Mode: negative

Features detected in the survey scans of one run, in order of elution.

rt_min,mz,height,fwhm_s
17.62,207.872,2.8e1,4
17.62,958.681,2.4e1,5
17.63,1161.860,7.9e1,17
17.63,713.518,7.9e1,14
17.63,1007.750,5.5e1,6
17.63,986.815,5.0e1,5
17.63,881.716,4.4e1,7
17.63,1439.003,2.6e1,11
17.63,1076.808,2.4e1,5
17.64,1013.781,6.8e1,11
17.64,1019.738,6.0e1,5
17.65,769.423,8.7e1,4
17.65,781.622,8.7e1,10
17.65,1141.827,8.3e1,14
17.65,691.483,7.6e1,3
17.65,1131.853,6.9e1,15
17.65,1441.036,5.4e1,21
17.65,927.701,4.6e1,16
17.65,1128.824,4.1e1,6
17.65,1233.805,3.5e1,4
17.65,1178.824,3.5e1,5
17.65,1023.760,3.5e1,7
17.65,1159.859,3.5e1,4
17.65,1267.911,2.7e1,3
17.65,792.588,2.6e1,5
17.66,845.627,6.4e1,4
17.66,125.904,6.3e1,5
17.66,1157.834,5.1e1,13
17.66,944.723,5.0e1,5
17.66,714.514,4.7e1,3
17.66,939.719,4.0e1,6
17.66,1180.861,3.8e1,4
17.66,926.685,3.6e1,4
17.66,786.437,2.8e1,5
17.67,1051.806,8.6e1,9
17.67,981.789,6.2e1,15
17.67,1181.830,5.4e1,6
17.67,485.288,4.9e1,10
17.67,395.267,3.7e1,3
17.67,1223.888,3.3e1,4
17.67,656.500,3.2e1,10
17.67,1111.828,3.1e1,3
17.67,985.798,7.5e1,21
17.67,1005.751,7.0e1,9
17.67,763.572,6.6e1,5
17.67,883.686,6.1e1,5
17.67,1079.812,5.7e1,9
17.67,1129.830,5.5e1,11
17.67,913.694,4.9e1,10
17.67,1155.861,4.9e1,5
17.67,804.574,3.4e1,11
17.68,930.699,7.2e1,7
17.68,1132.844,6.4e1,5
17.68,967.780,4.7e1,10
17.68,1212.913,3.9e1,4
17.68,1254.888,3.7e1,6
17.68,1154.827,3.6e1,9
17.68,1010.761,3.2e1,2
17.69,909.721,7.5e1,3
17.69,991.740,5.2e1,8
17.69,788.570,4.3e1,7
17.69,1048.782,3.7e1,7
17.69,1235.846,2.9e1,4
17.69,136.896,2.8e1,7
17.70,1066.795,7.7e1,12
17.70,1440.026,6.9e1,9
17.70,980.788,6.4e1,4
17.70,800.589,6.1e1,8
17.70,1027.800,5.3e1,5
17.70,1220.829,3.4e1,4
17.71,1078.811,8.6e1,15
17.71,1034.772,5.8e1,6
17.71,881.697,4.9e1,3
17.71,1009.769,4.4e1,3
17.71,921.690,4.1e1,7
17.71,1015.795,3.2e1,5
17.72,763.581,6.8e1,14
17.72,1102.829,5.3e1,5
17.72,961.645,4.1e1,5
17.72,907.696,3.9e1,5
17.72,933.693,3.8e1,9
17.72,1041.784,2.5e1,5
17.72,711.529,7.8e1,5
17.72,1118.861,5.7e1,5
17.72,957.724,5.3e1,8
17.72,574.448,4.5e1,9
17.72,1021.763,3.6e1,7
17.72,1233.845,3.1e1,4
17.72,1191.867,2.4e1,4
17.73,1150.866,6.6e1,4
17.73,1035.772,5.8e1,12
17.73,796.404,5.3e1,6
17.73,1115.830,4.7e1,12
17.73,945.718,4.4e1,9
17.73,144.928,3.9e1,8
17.73,630.471,3.7e1,4
17.73,1227.869,3.7e1,4
17.73,1140.844,3.6e1,4
17.73,395.257,2.8e1,5
17.73,705.486,2.6e1,8
17.73,715.520,1.9e1,3
17.74,629.459,6.6e1,5
17.74,1162.863,6.2e1,12
17.74,627.444,5.4e1,5
17.74,1156.845,5.1e1,4
17.74,890.675,5.0e1,7
17.74,780.418,4.0e1,4
17.75,903.699,8.2e1,5
17.75,913.682,5.8e1,4
17.75,1241.905,5.3e1,4
17.75,847.651,4.9e1,4
17.75,1253.907,4.5e1,6
17.75,874.666,4.3e1,6
17.75,768.635,3.7e1,8
17.75,713.188,2.2e1,4
17.76,1137.848,9.0e1,6
17.76,1093.844,8.8e1,8
17.76,943.719,8.8e1,12
17.76,930.700,7.6e1,4
17.76,806.629,7.1e1,10
17.76,1141.820,7.1e1,5
17.76,656.513,6.9e1,5
17.76,919.683,6.5e1,9
17.76,1034.786,5.9e1,6
17.76,860.614,5.7e1,3
17.76,813.415,5.5e1,5
17.76,1006.763,5.2e1,5
17.76,1158.842,4.7e1,6
17.76,987.782,3.8e1,4
17.76,712.516,3.8e1,4
17.76,760.596,3.2e1,3
17.76,1221.826,3.1e1,4
17.77,452.344,8.0e1,3
17.77,1117.845,7.8e1,10
17.77,1225.888,5.5e1,3
17.77,861.620,5.3e1,4
17.77,1052.762,5.1e1,7
17.77,1169.835,5.0e1,18
17.77,615.446,4.8e1,6
17.77,481.336,4.3e1,6
17.77,1212.871,4.2e1,4
17.77,978.754,4.1e1,6
17.77,707.514,2.8e1,5
17.77,705.503,2.4e1,3
17.78,1131.846,7.4e1,7
17.78,767.634,7.0e1,9
17.78,1101.819,6.5e1,4
17.78,1195.848,6.3e1,11
17.78,1155.839,5.8e1,12
17.78,200.862,5.6e1,5
17.78,1209.878,5.1e1,3
17.78,995.747,4.4e1,5
17.78,815.616,4.4e1,4
17.78,709.466,3.7e1,3
17.78,199.858,3.7e1,5
17.78,1183.855,3.5e1,3
17.78,714.492,2.6e1,3
17.78,934.709,2.5e1,4
17.78,983.798,8.2e1,4
17.78,910.746,5.2e1,6
17.78,199.854,3.9e1,5
17.78,1181.867,3.4e1,5
17.79,125.933,3.9e1,10
17.79,982.783,3.5e1,4
17.83,388.798,7.0e1,3
17.83,751.582,6.9e1,3
17.83,230.872,8.5e1,2
17.83,142.948,6.0e1,3
17.85,136.914,8.6e1,3
17.85,103.923,5.8e1,8
17.86,704.617,4.2e1,4
17.86,190.877,3.4e1,6
17.88,207.838,7.0e1,5
17.88,170.875,6.8e1,7
17.88,163.849,6.7e1,5
17.88,170.838,4.0e1,4
17.89,287.804,6.7e1,3
17.89,289.802,4.8e1,6
17.89,143.870,8.7e1,3
17.90,122.897,7.3e1,3
17.90,157.867,7.1e1,3
17.90,189.863,4.6e1,3
17.90,159.864,4.3e1,2
17.90,745.542,3.7e1,5
17.90,124.892,3.7e1,3
17.90,208.843,3.6e1,6
17.90,123.905,3.1e1,4
17.90,482.692,2.7e1,4
17.91,297.830,8.6e1,8
17.91,347.794,3.4e1,3
17.91,524.728,2.9e1,6
17.92,253.841,6.4e1,9
17.92,172.869,5.5e1,6
17.92,515.687,4.8e1,9
17.92,757.567,4.6e1,3
17.92,459.752,4.1e1,4
17.92,135.907,3.6e1,8
17.92,230.876,3.2e1,4
17.92,944.472,2.1e1,4
17.93,654.645,7.9e1,10
17.93,525.712,6.3e1,2
17.93,172.873,5.8e1,9
17.93,673.635,5.3e1,7
17.93,699.629,5.1e1,5
17.93,755.578,4.5e1,3
17.93,112.988,3.9e1,3
17.93,843.525,3.5e1,3
17.93,659.626,3.1e1,5
17.93,350.852,2.7e1,5
17.93,522.714,2.5e1,7
17.93,162.934,2.4e1,10
17.94,566.720,6.5e1,4
17.94,117.935,4.0e1,5
17.94,685.634,3.7e1,7
17.94,418.800,3.5e1,5
17.94,772.596,2.6e1,4
17.94,436.742,2.6e1,7
17.94,319.811,2.5e1,5
17.94,623.657,2.3e1,4
17.94,346.790,2.3e1,3
17.94,817.568,2.2e1,2
17.94,398.766,2.0e1,6
17.94,851.496,1.8e1,6
17.94,560.693,6.8e1,9
17.94,771.574,5.2e1,8
17.94,804.568,4.6e1,10
17.94,100.934,4.2e1,5
17.94,538.720,3.3e1,8
17.94,115.925,3.3e1,9
17.94,695.591,3.0e1,5
17.94,138.908,3.0e1,8
17.94,712.645,2.6e1,5
17.94,758.582,2.4e1,8
17.94,917.500,2.4e1,7
17.95,638.651,5.3e1,11
17.95,129.885,3.8e1,15
17.95,260.873,3.7e1,7
17.95,363.798,3.4e1,4
17.95,722.588,3.1e1,5
17.95,593.655,2.8e1,5
17.95,433.733,2.1e1,4
17.96,174.881,9.1e1,14
17.96,336.862,8.5e1,6
17.96,379.791,5.3e1,5
17.96,644.642,4.0e1,5
17.96,261.867,3.7e1,5
17.96,571.716,3.4e1,10
17.96,130.894,3.4e1,11
17.96,669.663,3.4e1,9
17.96,264.874,3.1e1,9
17.96,186.883,3.0e1,4
17.96,497.725,3.0e1,7
17.96,395.791,2.7e1,8
17.96,493.733,2.5e1,5
17.96,738.574,2.4e1,3
17.96,146.888,2.3e1,4
17.96,331.800,2.1e1,5
17.96,886.490,2.0e1,5
17.96,841.505,2.0e1,4
17.97,424.787,8.0e1,13
17.97,687.639,6.6e1,8
17.97,496.718,5.5e1,17
17.97,539.723,4.4e1,4
17.97,513.712,3.2e1,4
17.97,932.506,2.0e1,4
17.97,821.532,1.4e1,3
17.98,655.636,2.9e1,4
17.98,130.890,2.0e1,3
17.98,235.931,1.4e1,6
17.99,671.648,8.4e1,12
17.99,683.646,6.4e1,3
17.99,599.714,3.8e1,6
17.99,482.788,2.9e1,5
17.99,526.716,2.8e1,5
17.99,455.787,2.4e1,8
17.99,416.798,2.2e1,5
17.99,534.722,2.0e1,6
17.99,948.496,1.8e1,5
17.99,206.975,1.8e1,9
17.99,975.472,1.7e1,5
17.99,364.800,6.5e1,5
17.99,718.625,5.0e1,11
17.99,347.804,4.3e1,6
17.99,533.707,3.5e1,4
17.99,377.798,3.1e1,6
17.99,171.880,2.5e1,9
18.00,334.797,8.2e1,11
18.00,642.650,6.5e1,9
18.00,788.577,5.8e1,5
18.00,435.726,5.7e1,11
18.00,626.658,4.8e1,8
18.00,535.720,2.9e1,6
18.00,303.867,2.8e1,2
18.00,188.936,2.3e1,6
18.00,100.957,2.0e1,5
18.00,857.505,1.8e1,5
18.01,480.724,6.0e1,11
18.01,290.807,4.0e1,10
18.01,806.538,1.7e1,5
18.02,436.734,3.2e1,4
18.02,117.938,2.7e1,7
18.02,527.703,2.3e1,6
18.02,215.871,2.2e1,6
18.02,101.944,2.1e1,6
18.02,529.703,2.0e1,4
18.02,815.536,1.6e1,3
18.02,245.800,1.4e1,4
18.03,218.875,8.5e1,5
18.03,467.771,3.9e1,4
18.03,363.797,3.0e1,3
18.03,672.645,2.6e1,7
18.03,816.567,1.5e1,6
18.03,617.682,1.5e1,5
18.04,609.645,4.7e1,6
18.04,703.633,3.9e1,5
18.04,494.726,2.7e1,6
18.04,656.714,2.6e1,4
18.04,350.852,2.4e1,3
18.04,216.881,1.5e1,4
18.04,684.630,1.5e1,5
18.05,554.721,5.8e1,5
18.05,755.580,3.8e1,6
18.05,757.565,3.2e1,4
18.05,601.713,1.8e1,6
18.05,103.921,3.0e1,6
18.05,303.860,1.5e1,5
18.06,687.654,4.7e1,4
18.06,523.719,4.3e1,9
18.06,638.643,4.2e1,5
18.06,576.681,2.6e1,4
18.06,291.810,2.3e1,6
18.06,219.876,2.2e1,9
18.06,230.876,1.8e1,4
18.07,364.803,5.0e1,7
18.07,540.713,1.9e1,6
18.07,118.946,1.7e1,6
18.07,630.697,1.6e1,4
18.07,490.726,1.2e1,4
18.07,573.688,1.2e1,3
18.08,352.859,7.3e1,4
18.08,689.668,1.5e1,5
18.08,259.879,1.2e1,6
18.08,993.457,1.0e1,4
18.08,235.923,1.0e1,4
18.09,656.691,3.5e1,6
18.09,654.642,3.5e1,7
18.09,378.793,1.8e1,5
18.09,100.934,1.6e1,8
18.09,100.955,1.5e1,6
18.09,253.833,1.5e1,4
18.09,495.715,1.2e1,5
18.09,758.570,1.2e1,3
18.10,103.925,3.1e1,6
18.10,788.574,2.8e1,4
18.10,644.661,2.2e1,4
18.10,145.877,1.5e1,3
18.10,338.866,1.4e1,7
18.10,116.930,2.4e1,10
18.10,264.872,2.1e1,5
18.10,117.934,9.1e0,3
18.11,717.657,2.2e1,4
18.11,308.860,1.6e1,5
18.11,191.934,1.3e1,5
18.12,408.786,3.5e1,3
18.12,537.722,3.2e1,4
18.12,380.796,1.9e1,8
18.12,129.878,1.5e1,5
18.13,521.709,2.0e1,4
18.13,260.869,1.4e1,3
18.13,114.951,1.1e1,4
18.14,152.896,3.2e1,8
18.14,303.870,1.4e1,4
18.14,115.923,8.9e0,19
18.15,679.603,1.0e1,4
18.16,566.729,1.9e1,5
18.16,250.847,1.2e1,4
18.16,756.589,9.1e0,3
18.16,362.801,1.7e1,4
18.16,648.616,1.2e1,4
18.16,528.685,8.2e0,9
18.17,576.675,2.2e1,5
18.17,611.646,1.2e1,5
18.17,675.620,1.2e1,4
18.18,152.900,2.9e1,4
18.18,481.727,1.3e1,4
18.18,636.658,9.1e0,5
18.19,291.804,1.7e1,6
18.19,755.559,1.2e1,4
18.20,509.706,1.0e1,3
18.21,307.863,7.8e1,4
18.21,420.784,2.7e1,5
18.21,290.804,2.2e1,11
18.21,671.643,1.9e1,5
18.21,206.985,1.6e1,5
18.21,618.667,1.0e1,4
18.22,130.892,1.5e1,3
18.22,100.955,1.3e1,10
18.22,144.947,9.1e0,5
18.22,744.594,8.1e0,4
18.23,307.859,6.3e1,13
